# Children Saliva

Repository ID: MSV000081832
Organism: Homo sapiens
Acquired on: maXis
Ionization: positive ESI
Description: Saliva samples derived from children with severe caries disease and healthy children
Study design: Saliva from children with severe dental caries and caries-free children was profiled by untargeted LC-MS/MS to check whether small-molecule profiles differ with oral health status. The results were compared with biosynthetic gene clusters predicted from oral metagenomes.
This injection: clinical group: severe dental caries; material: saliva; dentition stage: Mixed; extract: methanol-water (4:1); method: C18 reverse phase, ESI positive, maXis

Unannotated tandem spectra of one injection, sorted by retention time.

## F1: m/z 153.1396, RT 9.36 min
153.1382:100 110.0728:11

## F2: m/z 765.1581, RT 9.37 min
765.1603:100 762.2112:11 371.1034:10 355.0766:10 281.0495:8 299.0677:7 223.0650:7 283.0511:7 763.1921:6 179.0019:6

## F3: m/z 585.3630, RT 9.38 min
474.3078:100 418.2413:59 530.3799:42 306.1276:40 125.0876:34 519.9869:30 313.1872:30 583.4943:30 250.0686:29 99.0830:28

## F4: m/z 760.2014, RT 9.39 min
281.0505:100 760.1990:99 355.0680:95 371.0969:82 223.0620:78 299.0587:67 373.0908:34 372.0973:33 356.0700:32 429.0934:27

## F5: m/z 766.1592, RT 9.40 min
766.1580:100 178.9998:72 435.2764:33 763.2085:31 197.0058:29 762.1948:28 228.9997:28 213.0044:27 764.1879:27 267.0862:26

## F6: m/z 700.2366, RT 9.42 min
371.1067:100 223.0634:71 445.1180:54 645.3621:52 355.0725:48 372.1006:32 373.1097:29 299.0628:24 285.0085:23 283.0518:23

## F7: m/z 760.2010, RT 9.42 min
355.0670:100 371.1092:100 372.1002:84 223.0681:80 760.2078:67 299.0635:60 207.0329:56 239.0117:55 281.0477:51 357.0658:41

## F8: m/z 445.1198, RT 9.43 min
429.0856:100 359.0222:100 445.1150:82 360.0255:72 443.3349:63 341.0262:58 218.1297:48 207.0312:47 124.0824:42 430.0909:37

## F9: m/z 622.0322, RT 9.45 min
622.0274:100 540.0030:18 229.9238:11 225.9304:10 289.9380:10 187.9745:10 619.4471:10 358.9674:9 373.9793:9 434.3018:9

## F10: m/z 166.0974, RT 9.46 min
125.0806:100 149.0912:79 148.1005:71 148.0853:70 122.0750:63 97.0549:58 150.0762:54 131.0608:47 124.0849:45 144.1868:37

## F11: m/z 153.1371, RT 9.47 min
153.1366:100 112.0625:26 112.0934:24 110.0659:3

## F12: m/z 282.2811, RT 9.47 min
282.2826:100 180.0386:17 240.2702:17 140.1518:17 143.1146:16 149.1317:16 280.2590:12 209.8633:6

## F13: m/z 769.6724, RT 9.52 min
769.6683:100 179.0006:22 766.8090:19 194.9943:18 767.8215:14 228.9993:11 213.0072:8 164.9827:6 281.1076:6 198.9916:6

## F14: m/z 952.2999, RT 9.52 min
952.3003:100 583.3856:21 282.0443:21 377.2065:20 372.0959:19 541.1074:19 239.0055:18 445.1262:18 357.0857:17 844.5630:16

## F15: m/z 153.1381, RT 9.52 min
153.1400:100 125.1085:14

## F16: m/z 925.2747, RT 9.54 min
922.0068:100 355.0701:35 923.0204:30 357.0665:16 371.0981:16 359.0306:16 356.0736:15 429.0842:15 677.9854:12 925.2648:12

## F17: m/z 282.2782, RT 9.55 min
240.2697:100 280.2607:83 223.2422:68 195.1748:49 166.1773:48 265.2507:48 247.2551:14

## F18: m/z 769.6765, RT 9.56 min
769.6736:100 766.8251:10 179.0021:9 194.9970:9 767.8143:7 164.9839:6 229.0014:4 164.9663:3 198.9940:3 435.2867:3

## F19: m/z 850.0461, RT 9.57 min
807.9943:100 850.0458:40 675.9767:28 809.0281:23 563.9610:17 357.9538:17 451.9478:16 645.3452:16 731.4848:15 486.1916:14

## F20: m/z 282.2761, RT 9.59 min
152.1515:100 266.2098:61 241.1402:59 269.0881:43 238.2175:34 280.2592:32

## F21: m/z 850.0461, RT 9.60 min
808.0040:100 241.0045:13 591.6002:12 593.3877:12 635.9955:10 236.9617:10 807.3929:10 322.9337:9 326.2995:9 553.9704:9

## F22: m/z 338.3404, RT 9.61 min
338.3452:100 93.0715:15 321.3205:11 282.2861:7 322.3235:7 303.3044:6 198.1819:4 303.1362:4

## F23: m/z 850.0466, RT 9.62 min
808.0054:100 850.0478:48 288.1106:27 666.4410:22 655.9710:19 237.9290:18 679.5055:16 808.1353:16 194.9899:15 561.9860:15

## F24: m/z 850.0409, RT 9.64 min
808.0052:100 850.0346:21 233.1731:20 846.6713:20 391.9762:19 349.9895:17 594.4200:17 175.1333:15 312.1877:15 836.6273:15

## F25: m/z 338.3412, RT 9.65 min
338.3383:100 321.3406:19 226.2171:16 322.3337:12 212.2095:11 181.0517:7

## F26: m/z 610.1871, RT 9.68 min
610.1859:100 355.0702:99 356.0705:63 299.0574:52 400.9842:37 282.0479:30 285.0083:28 225.0457:22 269.0055:16 489.0603:16

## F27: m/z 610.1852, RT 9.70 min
610.1813:100 355.0694:73 356.0802:33 266.9942:30 357.0668:25 281.0472:23 299.0589:13 239.0923:12 257.0110:11 540.4291:11

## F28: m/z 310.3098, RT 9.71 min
227.1486:100 112.1260:57 256.1179:56 308.2906:52 207.0772:46

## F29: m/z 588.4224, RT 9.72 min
231.1168:100 399.3024:89 400.2995:18 588.4232:14 223.0923:12 401.3171:12 232.1152:11 156.1380:11 225.1025:9 222.0932:7

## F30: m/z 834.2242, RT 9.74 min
355.0691:100 834.2261:69 299.0586:55 356.0699:47 281.0579:42 446.1135:36 207.0319:34 266.9961:31 341.0211:31 225.0426:27

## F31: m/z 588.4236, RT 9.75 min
231.1162:100 399.3099:20 232.1180:17 156.1345:15 400.3000:15 585.4522:11 270.9875:8 533.4548:7 233.1398:6 470.4213:6

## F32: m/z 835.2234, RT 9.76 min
371.1049:100 835.2224:80 373.0892:47 281.0504:46 372.1027:43 356.0695:40 429.0911:39 266.9989:38 357.0603:29 355.0864:26

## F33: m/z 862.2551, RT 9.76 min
862.2447:100 415.1445:26 859.5794:25 430.1029:24 266.9874:24 207.0357:20 504.1255:20 843.3934:20 822.9924:19 663.4773:18

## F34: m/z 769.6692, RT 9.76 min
769.6779:100 766.8196:45 194.9999:17 179.0155:15 197.0117:15 767.8159:15 178.9996:15 229.0026:13 164.9932:12 767.6971:11

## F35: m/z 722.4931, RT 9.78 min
663.4586:100 495.2661:77 551.3285:59 607.3926:58 439.2061:57 664.4591:34 685.4388:29 440.2030:22 327.0787:21 552.3401:19

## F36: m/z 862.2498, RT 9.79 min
862.2502:100 777.5654:19 198.0917:15 371.1044:15 430.0905:14 373.1196:13 195.1520:12 202.0803:11 223.0650:10 266.0186:10

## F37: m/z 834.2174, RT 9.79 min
299.0646:100 355.0688:60 359.0291:37 281.0527:33 341.0130:33 267.0035:31 371.1024:31 175.1027:28 445.1223:27 170.1490:26

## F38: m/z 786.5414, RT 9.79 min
124.0877:100 663.4556:44 495.2702:36 439.2062:33 125.0841:26 664.4669:23 551.3261:20 607.3920:19 786.5352:17 123.0910:13

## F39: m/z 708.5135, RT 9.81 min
708.5138:100 495.2674:90 663.4559:69 439.2036:68 607.3938:56 551.3307:54 664.4605:35 383.1414:33 608.3971:28 496.2733:27

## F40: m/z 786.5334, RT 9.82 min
124.0875:100 663.4548:32 495.2660:23 125.0840:23 664.4615:20 607.3946:17 123.0911:17 439.2048:15 383.1419:11 551.3269:10

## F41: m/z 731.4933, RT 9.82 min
687.4479:100 731.4970:74 686.4399:70 664.4522:17 663.4518:16 552.3411:15 689.4575:12 495.2634:12 688.4423:11 686.4907:9

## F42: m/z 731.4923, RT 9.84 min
731.4897:100 686.4368:79 687.4443:78 663.4653:40 551.3284:22 688.4407:22 664.4508:16 495.2578:14 728.4767:13 327.0719:11

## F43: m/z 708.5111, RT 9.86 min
495.2675:100 708.5088:94 551.3264:82 607.3928:73 663.4499:64 439.2009:54 608.3931:42 383.1397:32 496.2690:29 552.3319:27

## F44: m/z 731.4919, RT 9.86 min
731.4894:100 687.4482:81 686.4381:71 495.2633:22 607.4010:19 439.2138:18 496.2878:17 728.4570:16 663.4706:13 553.3351:13

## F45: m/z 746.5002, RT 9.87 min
663.4544:100 83.0595:81 495.2620:76 664.4528:67 439.2000:58 551.3184:53 552.3257:42 607.3990:40 608.3924:36 496.2716:33

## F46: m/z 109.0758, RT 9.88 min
109.0774:100 108.0797:19 109.1869:3

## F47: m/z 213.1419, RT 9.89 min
213.1410:100 153.1633:22 195.1210:13

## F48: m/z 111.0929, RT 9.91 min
111.0926:100 100.9481:8

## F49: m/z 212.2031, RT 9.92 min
212.1992:100 111.0937:33 170.1854:30 156.0659:19 153.1673:12

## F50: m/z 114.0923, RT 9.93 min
114.0914:100 83.0638:16

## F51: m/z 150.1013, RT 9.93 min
150.0997:100 91.0545:49 93.0452:48

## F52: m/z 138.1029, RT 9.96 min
138.1018:100 116.9734:4

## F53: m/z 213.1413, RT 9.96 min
213.1403:100 153.1532:22 127.0296:19 129.0511:18 197.1100:11 173.0887:10 100.9799:5

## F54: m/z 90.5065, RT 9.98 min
88.0036:100 89.0009:42 87.0036:36 78.9974:21 84.9962:16 79.9965:15

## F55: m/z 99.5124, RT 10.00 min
88.0038:100 91.0086:58 79.0012:49 87.0052:41 89.0037:38 82.9954:29 90.0096:27 97.0107:26 97.9994:26 83.9982:23

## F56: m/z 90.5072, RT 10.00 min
88.0041:100 87.0040:77 89.0005:40 77.9984:20 88.0213:15 79.0007:13 83.9941:8 82.9986:7 81.9366:4

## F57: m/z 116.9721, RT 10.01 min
116.9734:100 106.9909:59 113.9633:52 78.0015:40 99.9506:35 74.9381:31 81.9374:30 99.0024:27 111.9413:24 105.9319:23
